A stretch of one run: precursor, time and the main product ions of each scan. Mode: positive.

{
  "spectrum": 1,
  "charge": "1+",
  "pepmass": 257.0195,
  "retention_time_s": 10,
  "data": [[65.0494,6],[111.0893,100],[115.9796,9],[189.0327,25],[208.0922,6],[220.8413,5],[233.8947,9]]
}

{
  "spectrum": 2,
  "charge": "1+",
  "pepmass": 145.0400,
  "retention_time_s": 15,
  "data": [[59.9410,8],[62.9295,10],[69.0338,3],[75.9358,4],[83.0130,2],[84.9599,40],[85.0284,3],[85.9632,3],[97.0076,5],[99.0442,4],[100.1123,4],[102.9703,8],[103.9556,9],[115.9541,6],[116.9519,2],[117.9697,3],[118.9674,7],[121.9662,67],[122.0193,100],[126.9554,4],[133.9646,6]]
}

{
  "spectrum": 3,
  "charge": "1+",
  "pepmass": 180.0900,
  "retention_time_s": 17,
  "data": [[69.0341,2],[70.9421,47],[79.0546,2],[84.9596,2],[85.0285,3],[86.9367,3],[88.9524,22],[97.9520,3],[100.0391,3],[104.9475,5],[106.9632,3],[109.8909,2],[109.8985,2],[111.9684,100],[116.9720,15],[123.9660,4],[128.9711,4],[129.9789,45],[133.0648,3],[135.0445,4],[139.9632,31],[139.9879,4],[141.1548,2],[141.9498,3],[146.9815,13],[155.9749,4],[156.9743,3],[157.9741,48]]
}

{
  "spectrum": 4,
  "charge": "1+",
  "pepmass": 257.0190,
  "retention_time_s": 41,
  "data": [[84.9597,9],[111.0892,100],[155.9254,6],[189.0318,31],[233.8943,11]]
}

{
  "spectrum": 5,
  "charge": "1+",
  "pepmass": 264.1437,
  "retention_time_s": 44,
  "data": [[55.9349,5],[63.9216,5],[64.0012,5],[84.9601,7],[166.9430,6],[208.8837,78],[226.8934,100],[236.8781,23],[254.8887,30]]
}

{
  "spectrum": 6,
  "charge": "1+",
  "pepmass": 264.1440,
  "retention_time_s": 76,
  "data": [[77.1121,6],[77.8876,6],[84.9597,6],[208.8830,97],[226.8937,100],[236.8780,34],[254.8891,25]]
}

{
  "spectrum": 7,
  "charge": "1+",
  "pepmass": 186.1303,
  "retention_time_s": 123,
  "data": [[55.9349,43],[61.0109,9],[72.9374,8],[75.0267,7],[76.9331,7],[77.0054,5],[79.0212,21],[83.0857,10],[88.0217,66],[90.9477,10],[93.0367,20],[95.0160,7],[105.9349,34],[107.9504,4],[113.9637,7],[116.9518,100],[117.9596,59],[118.9427,5],[118.9674,75],[119.9754,22],[123.9456,31],[125.9608,6],[128.9508,24],[131.9738,6],[134.9622,74],[135.9451,17],[135.9704,17],[145.1044,5],[145.9544,7],[146.9614,19],[150.9578,5],[153.9563,10],[163.1150,36],[163.9402,48],[163.9650,34],[181.9512,36]]
}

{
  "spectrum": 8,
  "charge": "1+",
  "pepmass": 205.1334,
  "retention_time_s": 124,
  "data": [[72.9373,7],[90.9478,2],[113.9638,100],[116.0530,4],[131.9743,45],[154.9903,10],[205.1338,14]]
}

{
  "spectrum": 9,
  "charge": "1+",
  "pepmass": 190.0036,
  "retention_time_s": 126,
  "data": [[84.0019,7],[88.0663,6],[104.0456,7],[105.9628,13],[120.9648,7],[144.0246,6],[148.0870,10],[148.9770,41],[149.9417,10],[166.9432,8],[166.9878,100],[167.9775,11],[183.1567,8],[184.1086,6],[190.0033,10]]
}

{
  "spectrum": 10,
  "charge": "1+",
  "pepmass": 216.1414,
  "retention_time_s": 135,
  "data": [[51.9594,3],[74.0966,4],[80.9480,45],[90.9768,15],[92.0526,18],[92.9004,4],[133.9279,19],[151.9376,37],[176.1470,13],[216.1416,100]]
}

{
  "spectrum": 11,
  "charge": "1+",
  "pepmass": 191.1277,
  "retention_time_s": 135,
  "data": [[56.9632,3],[73.0285,22],[76.9252,3],[85.1007,3],[89.0603,4],[105.9630,100],[108.9042,3],[128.0201,4],[145.1012,4],[149.9410,6],[149.9528,20],[149.9643,3],[149.9812,3],[167.9503,3],[167.9636,22],[167.9760,4],[169.0405,3]]
}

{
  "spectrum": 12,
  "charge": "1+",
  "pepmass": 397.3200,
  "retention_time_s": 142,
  "data": [[69.0449,4],[379.3149,100],[380.3171,10],[397.3236,30]]
}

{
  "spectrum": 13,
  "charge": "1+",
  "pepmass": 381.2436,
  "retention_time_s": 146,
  "data": [[59.0032,4],[129.0483,8],[145.0435,26],[265.2250,5],[381.2436,100]]
}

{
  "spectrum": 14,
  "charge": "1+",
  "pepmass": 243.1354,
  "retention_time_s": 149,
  "data": [[86.9428,3],[90.9767,3],[107.9670,12],[124.1358,3],[130.8419,3],[147.8626,3],[184.8892,4],[243.1357,100]]
}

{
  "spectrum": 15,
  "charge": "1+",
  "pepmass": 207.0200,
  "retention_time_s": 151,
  "data": [[58.0657,3],[80.9480,12],[84.9598,18],[88.0215,2],[113.9630,3],[115.9641,100],[116.0527,7],[116.9718,4],[123.0808,2],[133.9746,27],[143.9968,8],[156.9908,4],[165.1137,3],[165.9911,9],[183.9865,3],[184.0014,16]]
}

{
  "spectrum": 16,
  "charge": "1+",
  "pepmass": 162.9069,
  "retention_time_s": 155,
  "data": [[57.9108,4],[105.0336,100],[107.0851,4],[113.9639,8],[135.1163,5]]
}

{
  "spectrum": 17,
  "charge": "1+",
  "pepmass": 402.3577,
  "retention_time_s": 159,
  "data": [[98.0938,3],[129.0181,38],[139.0024,5],[157.0131,12],[185.0800,25],[283.2627,100],[283.2917,5],[284.2669,6],[402.3571,15]]
}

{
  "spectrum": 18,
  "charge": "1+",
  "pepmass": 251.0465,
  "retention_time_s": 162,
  "data": [[59.9406,5],[65.0015,6],[152.0069,100],[204.0460,9],[211.0434,32],[251.0480,12]]
}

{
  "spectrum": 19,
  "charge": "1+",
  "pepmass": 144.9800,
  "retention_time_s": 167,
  "data": [[62.9295,15],[100.1120,5],[103.9555,12],[121.9661,100],[144.9821,8]]
}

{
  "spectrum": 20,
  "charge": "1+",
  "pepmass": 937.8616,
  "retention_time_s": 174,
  "data": [[72.9053,5],[192.1470,6],[197.0118,11],[198.9897,9],[211.2528,6],[213.0070,13],[214.9855,45],[229.0017,100],[230.9808,9],[232.9966,6],[247.0121,24],[539.3336,7],[665.6311,8],[906.5269,8]]
}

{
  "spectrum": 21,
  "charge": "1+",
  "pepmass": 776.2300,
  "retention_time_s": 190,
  "data": [[73.0471,33],[91.0574,100],[114.0734,3],[149.0449,17],[167.0555,34],[223.0636,30],[225.0430,22],[226.0432,2],[227.0231,6],[239.0949,4],[268.9773,7],[281.0512,11],[285.0091,49],[286.0094,3],[297.0817,10],[299.0614,65],[300.0617,7],[303.0222,6],[324.9875,2],[355.0698,74],[356.0703,10],[359.0283,30],[360.0283,4],[371.1011,20],[373.0808,7],[415.0345,3],[429.0863,11],[620.8061,2]]
}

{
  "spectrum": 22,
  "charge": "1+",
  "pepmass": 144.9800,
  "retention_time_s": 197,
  "data": [[62.9294,17],[103.9555,11],[116.9717,3],[118.9671,2],[120.9651,3],[121.9661,100],[144.9821,10]]
}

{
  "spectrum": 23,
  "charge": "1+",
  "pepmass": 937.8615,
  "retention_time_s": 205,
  "data": [[197.0118,11],[198.9902,6],[213.0061,27],[214.9852,47],[229.0016,100],[230.9820,7],[232.9964,23],[247.0118,22],[248.9919,9],[308.9881,4],[319.1228,5],[366.3930,5]]
}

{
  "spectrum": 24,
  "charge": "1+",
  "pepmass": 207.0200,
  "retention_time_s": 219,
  "data": [[84.9598,2],[115.9641,100],[116.9727,4],[133.9747,31],[156.9906,8],[165.9910,10],[184.0016,13]]
}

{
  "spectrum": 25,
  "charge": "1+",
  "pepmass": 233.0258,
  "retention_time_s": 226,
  "data": [[73.0288,12],[87.9772,55],[104.0082,100],[105.0039,10],[134.9815,6],[147.0143,35],[174.1277,7],[200.1406,6]]
}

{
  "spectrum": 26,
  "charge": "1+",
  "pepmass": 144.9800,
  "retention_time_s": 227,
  "data": [[62.9295,16],[103.9556,14],[121.9661,100],[144.9822,7]]
}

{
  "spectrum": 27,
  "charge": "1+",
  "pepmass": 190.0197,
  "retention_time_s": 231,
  "data": [[87.9446,6],[87.9773,68],[104.0084,100],[107.0604,9],[120.9655,8],[121.9656,9],[130.0243,7],[148.0869,7],[172.0870,12]]
}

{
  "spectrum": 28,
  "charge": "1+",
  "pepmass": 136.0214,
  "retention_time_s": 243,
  "data": [[74.0887,4],[91.0541,4],[94.0651,9],[109.0761,7],[136.0216,100]]
}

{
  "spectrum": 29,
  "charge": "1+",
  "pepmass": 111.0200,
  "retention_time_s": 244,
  "data": [[69.0451,20],[70.0654,5],[83.0606,5],[85.9369,4],[87.0043,4],[88.0044,100],[89.0021,23],[97.0096,70],[98.0074,15]]
}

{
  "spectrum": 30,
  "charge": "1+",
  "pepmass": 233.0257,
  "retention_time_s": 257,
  "data": [[64.9782,4],[87.9770,59],[104.0083,100],[105.0036,10],[147.0140,20],[174.1276,9]]
}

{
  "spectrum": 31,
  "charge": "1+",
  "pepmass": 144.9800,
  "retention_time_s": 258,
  "data": [[62.9295,16],[103.9556,18],[121.9661,100],[144.9821,6]]
}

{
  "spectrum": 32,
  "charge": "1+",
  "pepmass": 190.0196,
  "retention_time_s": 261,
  "data": [[87.9770,95],[104.0082,100],[147.9313,8]]
}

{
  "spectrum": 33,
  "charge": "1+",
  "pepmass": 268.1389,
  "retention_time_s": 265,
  "data": [[73.0287,10],[90.9767,100],[132.9874,7],[158.9640,26]]
}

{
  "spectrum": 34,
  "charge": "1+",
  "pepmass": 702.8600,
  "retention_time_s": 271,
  "data": [[75.0610,3],[90.9767,62],[158.9645,63],[226.9517,100],[240.0775,4],[294.9388,4],[362.9260,8],[530.4054,4],[604.8306,4]]
}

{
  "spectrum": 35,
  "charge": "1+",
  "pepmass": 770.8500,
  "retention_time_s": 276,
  "data": [[57.9833,6],[90.9767,82],[158.9641,79],[187.9194,6],[194.9973,6],[226.9514,100],[303.3432,6],[318.2550,7],[362.9279,9],[514.3971,7],[578.2758,8],[746.9713,8]]
}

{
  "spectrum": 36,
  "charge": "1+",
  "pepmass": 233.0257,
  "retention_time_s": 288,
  "data": [[69.9525,4],[87.9770,50],[104.0083,100],[105.0039,11],[147.0148,23],[148.0093,6],[174.1282,7],[177.1890,5],[178.9139,5],[179.9365,5]]
}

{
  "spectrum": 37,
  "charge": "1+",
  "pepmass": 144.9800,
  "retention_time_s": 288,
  "data": [[62.9294,18],[103.9555,17],[121.9661,100],[144.9821,6]]
}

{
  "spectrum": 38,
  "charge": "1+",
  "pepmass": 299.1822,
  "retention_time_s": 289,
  "data": [[128.9865,6],[162.9980,24],[243.0356,6],[247.7794,6],[253.1788,8],[267.2516,6],[299.1830,100]]
}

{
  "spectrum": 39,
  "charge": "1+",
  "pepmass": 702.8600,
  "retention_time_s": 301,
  "data": [[64.0570,2],[71.8867,3],[90.9767,67],[158.9641,70],[226.9515,100],[271.8387,3],[294.9391,6],[362.9266,10]]
}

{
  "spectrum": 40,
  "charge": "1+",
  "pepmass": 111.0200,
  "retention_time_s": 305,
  "data": [[69.0449,10],[83.0602,4],[88.0043,100],[97.0095,62],[98.0072,8]]
}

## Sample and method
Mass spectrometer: Q Exactive
Run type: blank
Project: ONR Primary - Rat - fecal
Accession: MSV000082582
